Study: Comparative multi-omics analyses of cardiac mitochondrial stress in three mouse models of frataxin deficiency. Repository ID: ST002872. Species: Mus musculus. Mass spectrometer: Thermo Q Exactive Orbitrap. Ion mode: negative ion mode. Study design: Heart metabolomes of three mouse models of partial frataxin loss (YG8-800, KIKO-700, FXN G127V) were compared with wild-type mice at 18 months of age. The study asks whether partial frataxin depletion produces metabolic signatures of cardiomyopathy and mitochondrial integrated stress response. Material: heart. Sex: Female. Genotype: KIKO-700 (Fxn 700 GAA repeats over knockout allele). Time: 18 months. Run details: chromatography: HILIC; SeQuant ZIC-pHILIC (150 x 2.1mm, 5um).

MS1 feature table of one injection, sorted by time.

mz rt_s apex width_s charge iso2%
239.067 249 1.3e4 60 - -
109.000 251 3.9e4 59 - -
166.025 251 2.0e4 306 - -
150.044 251 1.8e4 24 - -
149.988 252 7.0e4 56 - -
112.988 252 2.2e4 37 - -
187.061 253 1.5e4 29 - -
109.035 255 1.6e4 16 - -
151.008 255 1.5e4 24 - -
154.037 255 1.5e4 23 - -
138.039 255 1.3e4 56 - -
264.109 256 1.5e4 12 - -
218.103 256 1.3e4 20 - -
94.925 257 3.8e4 170 - -
204.924 259 1.5e4 72 - -
149.998 261 1.5e5 5 - -
150.001 261 7.3e4 5 - -
150.004 261 1.9e4 65 - -
198.077 261 1.3e4 73 - -
140.018 261 1.3e4 17 - -
100.985 263 1.3e4 47 - -
121.031 263 1.3e4 15 - -
150.886 263 1.3e4 9 - -
165.055 264 3.0e4 33 - -
128.040 264 2.2e4 52 - -
177.048 264 1.9e4 13 - -
395.089 264 1.3e4 29 - -
177.032 265 2.6e4 78 - -
151.021 265 1.6e4 33 - -
119.025 265 1.5e4 32 - -
150.948 265 1.5e4 122 - -
234.098 267 6.4e4 39 - -
220.029 267 3.3e4 25 - -
141.011 267 1.5e4 11 - -
253.093 267 1.3e4 16 - -
160.040 268 3.9e4 29 - -
174.077 268 1.4e4 16 - -
195.933 268 1.3e4 57 - -
204.030 269 1.3e5 27 - -
177.048 269 1.5e4 9 - -
160.868 269 1.4e4 25 - -
125.900 272 1.0e5 17 - -
127.897 272 3.9e4 21 - -
216.830 272 2.1e4 12 - -
103.957 272 2.1e4 19 - -
151.008 272 1.3e4 9 - -
147.946 273 7.4e4 20 - -
146.908 273 5.8e4 21 - -
149.945 273 5.2e4 8 - -
212.835 273 4.5e4 12 - -
122.072 273 4.4e4 105 - -
223.798 273 4.2e4 17 - -
214.833 273 4.2e4 13 - -
203.869 273 4.2e4 11 - -
205.867 273 3.4e4 13 - -
148.906 273 2.6e4 23 - -
238.927 273 1.9e4 16 - -
261.134 273 1.4e4 29 - -
148.970 273 1.4e4 78 - -
310.115 273 1.2e4 13 - -
149.988 275 7.7e4 43 - -
221.800 275 2.9e4 19 - -
225.796 275 2.7e4 16 - -
205.033 275 1.4e4 21 - -
189.040 275 1.3e4 76 - -
154.025 276 3.8e4 12 - -
169.834 276 3.0e4 37 - -
167.837 276 2.8e4 37 - -
132.868 276 2.7e4 41 - -
158.871 276 1.9e4 20 - -
205.025 276 1.2e4 11 - -
172.098 277 3.3e4 39 - -
177.048 277 1.7e4 15 - -
134.865 277 1.6e4 32 - -
179.035 279 1.5e5 25 - -
227.067 279 1.1e5 19 - -
287.088 279 5.3e4 19 - -
183.066 279 2.3e4 23 - -
137.010 279 1.5e4 77 - -
199.072 279 1.3e4 13 - -
203.046 280 1.5e4 143 - -
151.008 280 1.3e4 9 - -
263.044 281 1.1e5 17 - -
290.063 281 5.2e4 19 - -
265.041 281 3.8e4 17 - -
112.015 283 3.9e4 27 - -
180.038 283 1.3e4 21 - -
119.039 284 1.7e4 107 - -
177.048 284 1.6e4 21 - -
111.023 284 1.4e4 8 - -
168.989 284 1.4e4 29 - -
171.831 284 1.4e4 35 - -
106.041 284 1.3e4 69 - -
193.023 285 3.2e4 12 - -
168.978 285 2.4e4 15 - -
152.071 285 1.4e4 53 - -
132.982 287 2.3e4 132 - -
256.995 287 1.7e4 44 - -
222.098 288 5.6e4 17 - -
195.997 288 1.8e4 13 - -
120.066 288 1.4e4 16 - -
204.000 288 1.4e4 31 - -
198.054 289 7.9e4 16 - -
200.051 289 3.0e4 13 - -
112.048 289 1.5e4 32 - -
177.034 289 1.4e4 41 - -
149.989 291 7.3e4 22 - -
109.001 291 4.1e4 54 - -
125.900 291 4.1e4 14 - -
127.999 291 1.3e4 13 - -
192.066 293 1.2e5 21 1 -
154.037 293 1.6e4 16 - -
155.010 293 1.5e4 38 - -
178.978 293 1.4e4 21 - -
170.833 295 5.9e4 69 - -
168.836 295 4.0e4 49 - -
303.037 295 1.4e4 22 - -
151.008 296 1.4e4 18 - -
174.829 296 1.4e4 33 - -
172.830 297 3.2e4 42 - -
128.031 297 1.9e4 16 - -
149.988 299 7.8e4 44 - -
220.065 299 2.2e4 13 - -
291.027 299 1.7e4 30 - -
119.039 299 1.6e4 18 - -
150.006 299 1.6e4 23 - -
162.982 299 1.3e4 14 - -
205.071 299 1.3e4 20 - -
110.001 300 3.7e4 32 - -
112.988 300 2.3e4 50 - -
246.078 300 1.9e4 14 - -
119.030 300 1.7e4 188 - -
119.031 300 1.5e4 26 - -
349.021 300 1.4e4 14 - -
159.085 300 1.3e4 16 - -
173.118 300 1.3e4 18 - -
291.063 301 8.0e4 19 - -
238.087 301 4.6e4 17 - -
269.081 301 1.7e4 13 - -
264.044 302 6.2e4 21 - -
266.041 302 2.8e4 21 - -
435.160 302 2.2e4 14 - -
290.068 302 2.1e4 14 - -
413.178 302 1.9e4 13 - -
177.048 302 1.7e4 17 - -
141.092 302 1.3e4 21 - -
288.088 304 5.7e4 18 - -
365.031 306 1.6e4 39 - -
258.984 306 1.6e4 49 - -
102.028 306 1.3e4 32 - -
124.015 306 1.3e4 27 - -
194.955 307 2.5e4 46 - -
136.015 307 1.7e4 199 - -
202.014 307 1.3e4 29 - -
176.981 309 3.4e4 70 - -
274.962 309 2.3e4 52 - -
116.043 309 1.3e4 24 - -
473.182 310 8.6e4 10 - -
188.002 310 7.0e4 15 - -
109.009 310 3.8e4 4 - -
219.977 310 3.7e4 14 - -
198.077 310 1.7e4 36 - -
244.985 310 1.6e4 64 - -
301.981 310 1.4e4 10 - -
87.045 311 1.3e5 22 - -
125.900 311 4.1e4 11 - -
209.045 311 4.1e4 17 - -
109.001 311 3.7e4 37 - -
96.987 311 2.7e4 13 - -
149.947 311 2.4e4 39 - -
121.031 311 1.8e4 45 - -
181.050 311 1.7e4 26 - -
167.021 311 1.6e4 32 - -
186.041 311 1.4e4 7 - -
189.040 311 1.3e4 16 - -
290.161 312 3.8e4 15 - -
230.140 312 2.6e4 11 - -
202.987 312 2.4e4 21 - -
198.975 312 2.1e4 14 - -
114.002 312 2.1e4 197 - -
246.171 312 1.5e4 10 - -
168.005 312 1.4e4 22 - -
118.969 314 7.0e4 52 - -
135.012 314 4.8e4 15 - -
137.967 314 2.3e4 19 - -
204.000 314 2.3e4 21 - -
202.108 314 2.2e4 13 - -
136.053 314 2.1e4 11 - -
558.260 314 2.1e4 5 - -
158.118 315 5.0e4 13 - -
138.031 315 4.2e4 7 - -
186.150 315 3.0e4 18 - -
213.015 315 2.7e4 25 - -
406.051 315 2.2e4 11 - -
457.150 315 1.9e4 10 - -
119.025 315 1.6e4 24 - -
81.529 316 1.4e5 6 - -
156.991 316 1.2e5 93 - -
188.093 316 7.9e4 11 - -
302.205 316 3.3e4 20 - -
506.081 316 2.3e4 7 - -
144.045 316 1.4e4 21 - -
557.257 317 6.7e4 12 - -
326.148 317 3.6e4 7 - -
328.063 317 3.1e4 8 - -
409.117 317 2.5e4 17 - -
490.103 317 2.5e4 14 - -
277.144 317 2.4e4 17 - -
134.030 317 1.4e4 6 - -
302.084 318 1.2e5 20 - -
190.054 318 1.2e5 12 - -
430.095 318 6.9e4 25 - -
302.043 318 4.0e4 20 - -
364.066 318 3.6e4 26 - -
134.036 318 3.4e4 14 - -
134.063 318 3.3e4 9 - -
214.523 318 3.0e4 17 - -
348.071 318 2.9e4 15 - -
310.099 318 2.8e4 15 - -
124.007 318 2.7e4 6 - -
533.210 318 1.4e4 15 - -
268.095 320 1.5e5 17 - -
134.041 320 1.2e5 23 - -
302.052 320 1.0e5 18 - -
134.087 320 7.8e4 11 - -
541.172 320 5.9e4 24 - -
134.055 320 5.0e4 19 - -
75.518 320 4.2e4 20 - -
265.973 320 2.3e4 15 - -
326.261 321 1.1e5 7 - -
326.142 321 9.3e4 15 - -
324.048 321 7.5e4 21 - -
370.075 321 6.3e4 13 - -
555.168 321 5.6e4 14 - -
130.042 321 5.1e4 165 - -
356.121 321 4.9e4 17 - -
126.987 321 4.9e4 13 - -
155.010 321 3.7e4 4 - -
85.004 321 3.7e4 281 - -
313.091 321 3.6e4 18 - -
115.051 321 3.3e4 155 - -
81.780 321 1.6e4 13 - -
139.023 321 1.5e4 7 - -
134.054 322 9.9e4 19 1 -
134.088 322 9.7e4 20 - -
305.060 322 6.8e4 14 - -
350.071 322 3.7e4 12 - -
134.037 322 3.6e4 22 - -
152.986 322 3.3e4 8 - -
172.025 322 2.9e4 7 - -
446.151 322 2.8e4 7 - -
206.046 322 1.2e4 9 - -
392.088 323 1.5e5 15 1 -
408.101 323 1.4e5 25 - -
305.023 323 5.1e4 33 - -
181.062 323 3.6e4 6 - -
304.045 323 3.0e4 10 - -
267.108 323 1.6e4 15 - -
191.046 323 1.6e4 55 - -
216.050 323 1.5e4 19 - -
221.024 323 1.4e4 20 - -
288.072 324 1.0e5 14 - -
384.152 324 8.6e4 9 - -
355.100 324 3.9e4 15 - -
332.061 324 3.1e4 15 - -
637.171 324 3.1e4 12 - -
348.081 324 1.8e4 14 - -
78.438 324 1.6e4 17 - -
213.186 324 1.4e4 7 - -
408.113 325 1.6e5 24 - -
331.089 325 1.3e5 20 - -
445.147 325 9.3e4 13 - -
327.121 325 7.7e4 15 - -
237.124 325 6.6e4 35 - -
380.082 325 6.4e4 15 - -
137.986 325 6.1e4 25 - -
424.078 325 5.7e4 20 - -
135.030 325 5.0e4 15 - -
124.007 325 4.2e4 13 - -
216.087 325 2.0e4 137 - -
265.977 325 1.6e4 15 - -
134.043 327 9.2e4 6 - -
229.038 327 7.2e4 10 - -
112.015 327 6.3e4 218 - -
201.113 327 4.9e4 16 - -
171.139 327 4.7e4 52 - -
409.103 327 4.3e4 24 - -
181.025 327 2.5e4 134 - -
133.992 328 7.6e4 13 - -
138.030 328 4.0e4 11 - -
125.900 328 4.0e4 7 - -
127.034 328 2.5e4 12 - -
93.009 328 2.3e4 148 - -
162.056 329 2.1e4 152 - -
176.057 329 1.3e4 18 - -
223.020 330 1.3e5 44 - -
143.021 330 3.7e4 57 - -
366.014 330 3.0e4 8 - -
273.091 330 2.6e4 12 - -
162.077 330 2.3e4 59 - -
506.081 330 2.2e4 8 - -
112.988 330 2.2e4 4 - -
194.013 331 8.2e4 17 - -
172.021 331 8.1e4 15 - -
218.049 331 7.2e4 12 - -
401.143 331 6.1e4 13 - -
154.025 331 4.7e4 52 - -
109.000 331 2.9e4 7 - -
241.217 331 2.1e4 54 - -
141.023 331 2.1e4 19 - -
168.041 331 1.9e4 152 - -
127.897 331 1.9e4 12 - -
277.144 331 1.7e4 11 - -
141.067 331 1.7e4 34 - -
146.046 333 9.2e4 21 - -
210.044 333 5.5e4 11 - -
153.981 333 3.4e4 14 - -
161.010 333 2.4e4 105 - -
490.117 333 2.1e4 6 - -
315.120 333 2.0e4 12 - -
103.004 333 1.6e4 28 - -
108.020 333 1.4e4 33 - -
182.023 334 3.2e4 12 - -
125.900 334 2.8e4 23 - -
137.967 334 2.3e4 90 - -
198.040 334 1.9e4 27 - -
241.035 334 1.8e4 63 - -
185.057 334 1.6e4 86 - -
406.051 334 1.6e4 6 - -
206.067 334 1.5e4 12 - -
293.176 334 1.4e4 36 - -
299.006 335 1.5e5 50 - -
143.991 335 1.1e5 30 - -
127.001 335 5.7e4 177 - -
219.977 335 5.1e4 48 - -
381.009 335 5.0e4 29 - -
134.043 335 4.8e4 10 - -
149.945 335 2.3e4 105 - -
112.023 335 2.3e4 22 - -
111.045 335 2.1e4 102 - -
128.040 335 1.9e4 27 - -
158.126 335 1.7e4 98 - -
101.981 335 1.6e4 28 - -
175.051 335 1.4e4 11 - -
108.974 335 1.4e4 45 - -
125.047 335 1.3e4 11 - -
121.944 336 5.2e4 29 - -
246.981 336 3.2e4 30 - -
136.053 336 2.1e4 6 - -
291.075 336 1.9e4 9 - -
175.025 336 1.6e4 90 - -
168.914 336 1.5e4 15 - -
178.072 336 1.5e4 8 - -
192.958 338 8.7e4 49 - -
194.955 338 3.6e4 37 - -
204.000 338 2.7e4 37 - -
210.008 338 2.5e4 13 - -
170.082 338 2.1e4 90 - -
195.933 338 2.1e4 23 - -
204.030 338 1.8e4 58 - -
244.985 338 1.7e4 46 - -
352.104 338 1.6e4 16 - -
149.988 339 6.0e4 18 - -
128.010 339 2.7e4 157 - -
198.975 339 2.5e4 16 - -
263.012 339 2.2e4 24 - -
149.035 339 2.0e4 151 - -
144.981 339 1.6e4 43 - -
285.026 339 1.5e4 23 - -
176.981 340 4.4e4 47 - -
188.071 340 2.9e4 16 - -
149.010 340 2.8e4 122 - -
167.021 340 2.4e4 36 - -
178.978 340 2.1e4 50 - -
206.046 340 1.7e4 45 - -
109.000 341 3.2e4 18 - -
211.036 341 2.5e4 162 - -
194.049 341 2.5e4 14 - -
204.970 341 2.2e4 28 - -
146.013 341 2.0e4 89 - -
213.186 341 1.2e4 23 - -
274.962 343 3.8e4 24 - -
356.965 343 2.6e4 22 - -
258.984 343 2.3e4 26 - -
463.012 343 2.1e4 26 - -
338.998 343 1.4e4 25 - -
284.030 343 1.3e4 23 - -
365.031 344 3.0e4 32 - -
186.113 344 2.0e4 14 - -
250.145 344 1.8e4 84 - -
125.044 344 1.2e4 31 - -
301.980 345 2.6e4 32 - -
383.983 345 1.5e4 13 - -
113.049 347 3.6e4 43 - -
192.103 347 1.4e4 94 - -
332.073 347 1.3e4 10 - -
94.925 348 1.9e4 28 - -
286.003 348 1.9e4 22 - -
277.144 348 1.4e4 23 - -
456.995 348 1.3e4 10 - -
